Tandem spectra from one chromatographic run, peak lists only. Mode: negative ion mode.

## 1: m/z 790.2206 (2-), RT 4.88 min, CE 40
707.196  999
657.187  349
626.169  343
707.697  331
181.011  142
626.670  135
243.048  131
113.023  129
657.688  107
405.100  97

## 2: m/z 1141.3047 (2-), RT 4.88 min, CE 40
1141.306  999
1132.300  497
1132.794  287
1091.296  232
242.043  187
182.021  139
1123.295  134
1091.795  133
1082.286  90
1133.275  89

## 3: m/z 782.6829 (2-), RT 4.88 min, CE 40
782.683  999
672.653  944
622.645  721
732.673  658
673.156  464
722.659  422
651.644  408
723.163  374
723.668  347
733.166  291

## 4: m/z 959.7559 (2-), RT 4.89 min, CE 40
959.755  999
909.749  992
799.719  877
140.011  580
849.725  541
910.249  532
800.218  413
900.742  347
850.226  297
182.021  283

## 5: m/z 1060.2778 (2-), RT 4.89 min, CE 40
1060.278  999
1051.272  363
1010.269  284
1051.774  223
1010.773  178
242.043  168
182.021  153
1042.268  116
1001.269  100
1001.772  69

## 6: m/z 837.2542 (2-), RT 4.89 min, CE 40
727.223  999
646.196  599
837.252  568
383.119  410
677.215  366
727.725  364
221.066  302
545.172  240
646.698  192
707.225  168

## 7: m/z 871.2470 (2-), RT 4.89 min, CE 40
788.222  999
707.196  520
788.722  395
738.214  361
707.695  129
181.011  116
738.714  115
243.049  103
383.120  103
225.037  86

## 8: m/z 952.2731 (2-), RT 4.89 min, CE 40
869.250  999
869.751  490
788.222  423
819.241  279
788.721  188
819.741  116
243.048  114
225.037  108
221.066  107
870.257  107

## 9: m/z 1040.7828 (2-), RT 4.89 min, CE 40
1040.781  999
880.745  770
990.773  730
991.277  574
930.752  539
881.245  442
981.765  363
931.251  359
182.021  321
1031.766  274

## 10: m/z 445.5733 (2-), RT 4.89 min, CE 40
134.046  999
111.019  473
78.958  389
445.576  230
96.968  168
303.446  165
211.001  149
694.780  143
323.029  137
144.426  75

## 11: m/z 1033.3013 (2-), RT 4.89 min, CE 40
950.276  999
950.774  541
869.249  331
900.265  267
951.274  233
869.749  194
383.116  165
900.771  123
225.038  121
243.048  107

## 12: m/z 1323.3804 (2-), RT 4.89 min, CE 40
1323.382  999
1272.872  874
1273.374  669
1313.871  417
1222.864  372
1314.376  322
1273.877  297
383.119  228
1223.359  217
221.066  216

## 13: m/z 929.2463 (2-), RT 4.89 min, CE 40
869.249  999
929.238  874
869.749  663
140.011  597
819.240  595
788.224  404
879.234  392
819.741  373
879.739  243
788.728  242

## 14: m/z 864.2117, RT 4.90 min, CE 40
99.008  999
694.268  214
672.666  203
159.009  179
71.013  172
525.628  166
279.836  164
85.028  154
276.901  154

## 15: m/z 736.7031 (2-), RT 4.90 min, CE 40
576.665  999
686.690  820
736.705  801
140.010  699
128.034  638
687.194  497
242.043  435
221.560  412
182.022  392
555.660  380

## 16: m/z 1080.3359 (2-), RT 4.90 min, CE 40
1080.327  999
970.303  720
383.119  486
970.801  437
889.276  366
221.066  344
545.171  267
1029.790  223
889.777  199
707.225  182

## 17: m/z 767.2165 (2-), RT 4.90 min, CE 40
707.196  999
657.187  588
626.168  574
707.696  413
657.689  263
626.670  239
243.048  192
181.011  146
113.023  143
139.000  123

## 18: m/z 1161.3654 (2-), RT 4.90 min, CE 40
1111.316  999
1110.820  968
383.119  779
1051.328  717
221.066  566
1051.826  553
1061.311  473
1060.808  458
1152.329  415
545.172  388

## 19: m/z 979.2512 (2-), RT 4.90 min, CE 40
979.252  999
140.011  553
970.247  362
929.244  243
970.746  207
242.043  164
929.746  156
182.021  145
869.253  104
920.237  97

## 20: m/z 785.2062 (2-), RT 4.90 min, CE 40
707.195  999
217.619  871
243.047  367
734.705  364
113.023  334
707.695  330
626.163  325
181.012  289
387.092  279
624.675  278

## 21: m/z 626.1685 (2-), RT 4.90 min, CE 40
99.008  999
576.161  590
515.663  488
113.023  422
626.168  374
565.672  371
101.023  370
383.120  304
117.018  280
221.066  264

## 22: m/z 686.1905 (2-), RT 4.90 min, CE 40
626.170  999
576.161  662
545.143  639
99.008  520
626.670  369
576.665  235
113.023  226
181.011  194
545.645  186
495.135  181

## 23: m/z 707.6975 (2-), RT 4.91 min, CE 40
657.188  999
657.689  461
99.008  390
128.034  383
607.178  357
113.023  299
707.694  288
243.048  282
181.011  275
576.159  263

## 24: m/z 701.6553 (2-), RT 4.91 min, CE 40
99.007  999
651.646  400
541.618  337
591.624  282
701.658  249
922.195  225
641.639  188
171.945  186
592.128  176
303.448  167

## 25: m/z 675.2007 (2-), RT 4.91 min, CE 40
565.169  999
99.007  958
383.119  520
484.143  517
515.161  425
221.066  320
545.171  319
675.199  280
113.023  278
463.137  276

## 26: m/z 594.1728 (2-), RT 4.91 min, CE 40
99.007  999
484.142  571
383.119  376
221.066  218
382.112  207
101.023  205
545.172  204
113.023  175
484.644  171
217.637  144

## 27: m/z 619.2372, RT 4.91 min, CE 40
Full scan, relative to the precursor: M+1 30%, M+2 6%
128.034  999
619.237  493
146.045  235
102.055  182
232.109  103
601.226  76
275.088  72
257.078  70
343.141  53
239.068  45

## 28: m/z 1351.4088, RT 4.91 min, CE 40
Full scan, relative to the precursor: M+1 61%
383.119  999
1351.407  858
221.066  776
1251.389  487
113.023  463
101.023  370
161.044  367
545.172  355
179.055  228
131.034  199

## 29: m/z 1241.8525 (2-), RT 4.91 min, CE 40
1241.854  999
1191.847  897
1192.336  557
1141.840  366
1232.850  336
1233.344  242
1142.329  238
1182.842  224
383.119  212
221.065  201

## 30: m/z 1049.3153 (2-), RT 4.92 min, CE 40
999.305  999
1049.311  916
999.805  619
383.119  528
889.276  527
221.066  376
808.248  310
545.172  293
889.778  268
990.299  228

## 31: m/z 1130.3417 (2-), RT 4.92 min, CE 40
1080.332  999
1130.342  939
1080.832  562
383.119  491
970.303  420
221.066  357
545.171  263
889.276  249
707.226  247
970.800  213

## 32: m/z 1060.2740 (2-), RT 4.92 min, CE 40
1060.280  999
1051.272  319
950.276  301
1010.269  260
1051.773  224
950.773  174
242.043  169
1010.769  156
182.022  147
217.555  139

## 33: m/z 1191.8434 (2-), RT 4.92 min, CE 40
383.119  999
1091.344  849
221.066  796
1141.839  584
545.171  521
384.122  504
385.124  364
546.175  356
1142.327  338
547.177  337

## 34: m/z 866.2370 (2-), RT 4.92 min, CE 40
815.732  999
866.243  818
816.231  579
705.704  442
236.032  344
788.222  323
383.121  304
221.066  258
338.064  209
707.207  192

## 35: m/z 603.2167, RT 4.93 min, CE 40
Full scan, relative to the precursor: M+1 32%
128.034  999
78.958  951
490.194  891
455.395  365
355.414  324
464.521  318
315.316  306
491.524  301
449.839  298
395.018  296

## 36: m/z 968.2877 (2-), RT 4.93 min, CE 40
918.279  999
968.288  765
808.250  689
918.780  548
383.119  491
221.066  380
727.222  370
808.751  315
545.171  308
909.272  237

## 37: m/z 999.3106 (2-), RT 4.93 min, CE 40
999.297  999
889.276  875
383.119  490
889.775  479
808.250  474
948.767  427
221.066  402
949.267  375
898.757  290
545.171  289

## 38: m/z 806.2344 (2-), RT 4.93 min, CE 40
756.226  999
646.196  998
565.170  533
806.234  531
383.119  518
221.066  356
646.697  332
545.173  330
756.728  300
113.023  293

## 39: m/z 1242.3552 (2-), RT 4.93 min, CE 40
1191.849  999
1242.354  946
1192.339  771
1141.839  476
1232.851  343
1142.331  337
1192.834  336
1182.844  291
383.119  281
1233.349  241

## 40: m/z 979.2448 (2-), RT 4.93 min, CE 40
979.255  999
869.249  559
140.011  464
970.248  347
929.245  266
869.750  257
970.747  217
788.224  183
929.742  170
383.119  126

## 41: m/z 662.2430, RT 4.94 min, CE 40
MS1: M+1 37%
128.034  999
662.244  302
146.045  182
619.241  158
102.055  128
232.108  107
257.078  64
275.091  62
386.147  60
239.066  51

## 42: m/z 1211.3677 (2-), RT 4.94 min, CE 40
1211.351  999
1161.363  316
1091.292  292
1161.854  290
383.119  233
991.276  213
181.011  180
221.066  159
387.090  154
545.172  150

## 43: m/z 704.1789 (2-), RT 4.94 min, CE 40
217.566  999
543.652  281
99.008  280
113.023  177
181.011  170
654.170  163
1153.335  153
387.093  148
626.168  147
653.685  146

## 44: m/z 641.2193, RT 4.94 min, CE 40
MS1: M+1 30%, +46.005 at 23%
168.027  999
218.050  806
128.034  744
78.958  469
297.071  374
218.075  253
150.041  219
512.176  203
232.109  192
383.135  159

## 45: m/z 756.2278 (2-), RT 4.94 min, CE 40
646.197  999
565.169  560
756.226  429
383.119  392
646.698  339
596.188  321
221.066  277
113.023  254
545.172  236
544.164  198

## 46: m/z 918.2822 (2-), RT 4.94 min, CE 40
808.250  999
918.273  784
727.223  542
383.119  496
808.749  384
221.066  370
867.738  317
545.172  282
758.242  267
868.240  225

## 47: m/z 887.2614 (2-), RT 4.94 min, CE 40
837.253  999
727.223  972
887.259  642
383.119  535
646.196  526
221.066  410
837.753  410
545.172  329
727.723  327
828.247  266

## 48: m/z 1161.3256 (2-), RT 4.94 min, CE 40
1110.819  999
1161.330  977
1111.315  750
1060.809  496
1061.309  433
1111.813  352
383.119  319
1151.824  294
1101.812  262
1152.318  257

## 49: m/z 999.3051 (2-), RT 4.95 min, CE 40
948.766  999
889.276  812
949.266  692
383.119  619
898.757  564
140.011  536
889.773  479
808.251  440
221.066  436
899.258  413

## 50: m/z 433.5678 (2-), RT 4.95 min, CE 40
111.019  999
78.958  434
218.670  166
211.001  136
433.570  132
96.969  121
224.796  89
372.494  79
756.130  77
562.130  74

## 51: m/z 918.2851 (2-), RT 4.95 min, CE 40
808.250  999
867.738  605
727.223  563
383.119  536
221.066  436
817.731  433
808.748  431
868.240  414
140.011  341
545.171  298

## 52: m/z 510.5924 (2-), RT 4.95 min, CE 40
78.958  999
217.858  948
217.885  924
100.003  725
144.029  609
118.050  601
111.019  377
877.159  363
96.969  241
629.358  214

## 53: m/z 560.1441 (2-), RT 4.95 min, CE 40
78.958  999
560.146  857
158.924  411
402.995  234
111.019  174
303.435  147
96.968  143
128.034  138
384.984  126
272.956  115

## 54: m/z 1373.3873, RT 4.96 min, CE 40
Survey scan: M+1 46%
113.023  999
1153.328  991
1373.396  865
181.011  779
1253.346  778
225.038  730
243.048  701
387.090  673
153.016  579
140.011  547

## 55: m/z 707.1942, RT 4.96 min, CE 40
71.013  999
128.034  955
99.007  852
59.013  662
113.023  608
224.792  432
83.013  413
139.000  398
657.187  374
181.012  365

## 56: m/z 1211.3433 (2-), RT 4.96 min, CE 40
1161.356  999
1091.291  870
1161.844  699
383.119  559
991.277  506
181.011  466
221.066  368
387.090  333
405.100  316
243.048  304

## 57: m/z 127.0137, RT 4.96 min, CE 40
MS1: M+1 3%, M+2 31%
127.013  999
86.023  89
100.039  56
55.017  46
83.049  45
118.082  35

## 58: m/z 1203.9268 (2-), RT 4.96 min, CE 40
1203.911  999
214.071  92
280.043  75
688.218  45
1194.914  33
1194.425  31
221.006  28
1109.885  28
216.051  25
646.206  24

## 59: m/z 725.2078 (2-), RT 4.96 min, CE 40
565.169  999
675.199  536
383.119  535
484.143  437
545.172  403
221.066  367
565.671  310
463.137  297
113.023  296
101.023  266

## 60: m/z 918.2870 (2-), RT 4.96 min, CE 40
808.250  999
867.738  887
817.731  716
383.119  658
727.223  627
140.011  614
868.240  592
808.747  542
221.066  512
818.231  414

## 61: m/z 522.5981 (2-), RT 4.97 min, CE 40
128.034  999
146.045  256
102.055  135
136.039  110
505.157  108
275.088  73
257.078  64
239.067  54
247.072  48

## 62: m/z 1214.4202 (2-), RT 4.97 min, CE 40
1214.432  999
214.071  116
280.043  43
1204.931  36
216.051  31
300.072  21
1120.880  20
1205.425  18
215.074  15
1114.417  15

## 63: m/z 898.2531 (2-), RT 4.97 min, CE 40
788.222  999
707.196  435
788.724  427
738.215  251
898.240  202
838.228  180
181.011  168
838.735  136
707.700  119
889.248  109

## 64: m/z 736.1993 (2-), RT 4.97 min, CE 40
626.169  999
545.142  528
626.671  332
576.159  257
736.197  195
128.034  192
181.011  178
676.177  175
113.023  155
139.000  148

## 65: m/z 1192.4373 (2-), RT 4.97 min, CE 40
214.071  999
216.051  299
300.072  177
1183.434  160
198.040  159
1183.925  124
1092.910  113
186.076  109
1093.411  90
258.061  80

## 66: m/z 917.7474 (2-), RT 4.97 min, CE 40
867.738  999
917.743  852
817.730  791
808.250  613
140.011  526
868.241  516
383.119  376
818.231  350
727.222  346
767.722  346

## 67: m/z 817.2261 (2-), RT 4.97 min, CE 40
707.196  999
626.170  453
707.699  261
657.188  249
181.011  208
757.202  203
817.222  182
113.023  158
243.049  157
139.000  132

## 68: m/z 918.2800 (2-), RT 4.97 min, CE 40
867.739  999
808.250  897
817.732  783
868.242  765
140.011  580
383.119  545
818.233  544
727.222  538
221.066  466
767.722  387

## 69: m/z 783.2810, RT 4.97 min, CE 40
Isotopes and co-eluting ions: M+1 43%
783.287  999
184.072  630
113.034  620
765.275  510
99.007  403
128.034  323
166.061  317
127.050  280
226.919  231
78.958  225

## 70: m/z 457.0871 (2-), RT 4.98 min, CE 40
217.997  999
125.035  823
78.958  348
134.046  348
457.092  106
79.224  105
217.972  103
72.827  97
96.059  93
96.631  91

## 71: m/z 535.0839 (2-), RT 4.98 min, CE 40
78.958  999
535.082  289
217.985  164
991.228  135
128.034  129
158.925  118
224.800  95
89.023  92
134.046  87
143.045  75

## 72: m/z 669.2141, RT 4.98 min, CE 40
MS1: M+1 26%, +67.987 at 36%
669.214  999
168.026  814
128.034  775
297.070  375
522.159  180
299.100  171
455.844  167
571.942  165
358.656  130
55.011  123

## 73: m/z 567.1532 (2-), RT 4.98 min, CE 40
567.147  999
78.958  611
158.924  243
128.034  125
402.994  123
219.164  104
96.968  86
301.041  85
731.310  74
111.019  69

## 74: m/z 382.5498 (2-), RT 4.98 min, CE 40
217.546  999
78.958  871
134.046  261
382.551  190
315.024  113
468.324  83
364.474  70
71.150  69
143.886  67
203.330  67

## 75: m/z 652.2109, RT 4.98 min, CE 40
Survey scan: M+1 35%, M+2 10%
128.034  999
652.209  459
220.871  217
220.844  182
146.045  176
136.039  118
78.958  104
426.090  90
532.968  86
557.269  83

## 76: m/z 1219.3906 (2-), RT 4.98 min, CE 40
1219.380  999
217.975  93
218.001  59
214.070  52
225.978  38
1125.326  36
1209.876  36
1210.384  33
184.952  32
213.978  30

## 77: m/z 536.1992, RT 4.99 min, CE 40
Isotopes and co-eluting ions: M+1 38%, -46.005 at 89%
78.958  999
128.034  572
492.211  249
146.044  237
102.054  200
96.968  152
357.427  113
176.015  108
131.032  107

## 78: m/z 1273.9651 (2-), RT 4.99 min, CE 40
1273.963  999
214.071  269
1192.438  204
1192.928  179
216.051  84
1264.464  79
1193.419  76
1213.437  51
1264.931  51
300.073  46

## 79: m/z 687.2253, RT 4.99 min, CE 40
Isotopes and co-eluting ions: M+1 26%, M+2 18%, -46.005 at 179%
78.958  999
128.034  658
168.027  628
297.070  244
385.254  243
62.961  212

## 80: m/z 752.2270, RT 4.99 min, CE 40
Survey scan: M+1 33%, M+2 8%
168.027  999
752.225  862
128.034  719
297.070  540
433.123  208
623.183  190
279.060  110
322.091  105
150.016  77
146.045  76

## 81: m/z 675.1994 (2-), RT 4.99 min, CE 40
565.169  999
99.007  975
383.119  525
515.162  486
484.142  476
463.137  362
221.066  328
565.670  287
545.169  282
218.212  262

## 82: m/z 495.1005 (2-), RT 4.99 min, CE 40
217.562  999
78.958  618
495.099  414
134.046  134
718.115  118
96.969  97
128.034  97
143.044  94
272.959  94
303.443  91

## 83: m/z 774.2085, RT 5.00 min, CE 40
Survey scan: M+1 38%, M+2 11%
217.857  999
774.212  331
128.034  172
217.883  140
433.125  123
284.967  97
77.062  93
172.047  88

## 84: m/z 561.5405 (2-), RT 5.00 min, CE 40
78.958  999
217.859  244
561.545  145
224.802  131
260.072  113
128.034  113
101.824  103
819.028  100
217.818  93
417.992  85

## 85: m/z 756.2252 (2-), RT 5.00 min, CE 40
646.196  999
565.170  524
756.226  463
383.119  377
218.112  375
596.190  363
221.065  351
646.696  324
544.165  291
113.023  223

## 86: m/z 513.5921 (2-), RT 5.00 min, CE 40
134.046  999
111.019  393
78.958  377
217.083  339
261.074  325
513.596  223
211.000  203
96.969  145
217.048  125
766.121  115

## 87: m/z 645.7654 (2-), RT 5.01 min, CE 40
645.766  999
128.034  520
218.773  291
189.088  202
218.746  149
99.007  123
300.120  103
171.077  94
127.050  81
636.754  75

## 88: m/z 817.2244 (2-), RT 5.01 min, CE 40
707.198  999
127.039  606
707.696  317
626.167  304
657.190  274
1029.360  242
1059.373  233
757.207  217
214.071  202
626.673  178

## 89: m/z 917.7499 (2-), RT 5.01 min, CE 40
867.740  999
817.728  731
917.740  540
140.010  461
808.252  346
767.726  333
383.120  307
868.247  290
221.066  290
727.228  233

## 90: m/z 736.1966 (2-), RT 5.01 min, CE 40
626.168  999
545.147  786
128.034  612
626.671  506
303.446  383
576.159  339
181.010  237
545.645  211
236.086  203
650.002  189

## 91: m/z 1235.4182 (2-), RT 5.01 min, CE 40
1235.422  999
280.043  143
214.071  51
688.218  43
1141.882  36
1091.353  35
543.084  35
1142.377  33
221.006  27
887.268  26

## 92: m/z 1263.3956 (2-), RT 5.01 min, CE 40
1263.403  999
214.071  127
1214.441  127
1240.901  68
1240.408  68
1241.395  60
1214.930  54
208.977  44
216.051  39
186.077  27

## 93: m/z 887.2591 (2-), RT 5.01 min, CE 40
837.252  999
727.220  803
887.257  759
646.196  527
217.570  466
383.120  446
221.065  395
545.170  359
828.245  346
727.723  344

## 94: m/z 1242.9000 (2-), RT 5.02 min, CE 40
1224.931  999
1242.904  805
1225.421  511
1069.330  416
1069.829  405
1225.924  261
214.071  239
1224.453  197
280.042  181
1213.427  140

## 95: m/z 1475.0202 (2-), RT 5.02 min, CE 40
523.167  999
1476.537  491
214.072  330
1213.938  313
1213.436  285
2428.877  238
1214.433  237
524.171  206
2427.873  180
216.051  141

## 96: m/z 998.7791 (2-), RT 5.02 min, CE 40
948.762  999
898.756  736
140.011  465
949.252  426
899.252  378
848.755  288
383.121  257
221.066  203
989.758  165
182.020  150

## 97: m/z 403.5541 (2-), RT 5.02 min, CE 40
78.958  999
267.234  595
303.434  224
134.046  196
711.899  139
403.552  133
303.468  124
357.770  123
135.479  122
539.117  119

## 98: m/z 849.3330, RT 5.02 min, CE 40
128.034  999
849.341  463
696.090  289
236.822  274
447.868  245
92.910  239
238.238  221
782.991  220
489.215  219
134.036  215

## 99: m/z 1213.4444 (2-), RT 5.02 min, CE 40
1213.427  999
214.071  187
216.051  54
300.072  35
198.040  29
1113.919  23
1204.441  23
1204.931  22
1114.413  22
258.062  16

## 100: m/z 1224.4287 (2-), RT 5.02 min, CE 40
214.071  999
280.043  759
688.218  534
1130.892  239
1131.384  235
1215.926  231
221.006  231
887.267  228
216.051  214
1215.430  209

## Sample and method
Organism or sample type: Edwardsiella tarda
Instrument: Agilent 6470A
Preparation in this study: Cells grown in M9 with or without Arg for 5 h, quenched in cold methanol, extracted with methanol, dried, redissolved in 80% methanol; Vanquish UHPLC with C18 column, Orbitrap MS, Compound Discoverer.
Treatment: exogenous L-arginine
Time: 5 h
Strain: ATCC 15947
Medium: M9 minimal medium
Material: Bacterial cells
Data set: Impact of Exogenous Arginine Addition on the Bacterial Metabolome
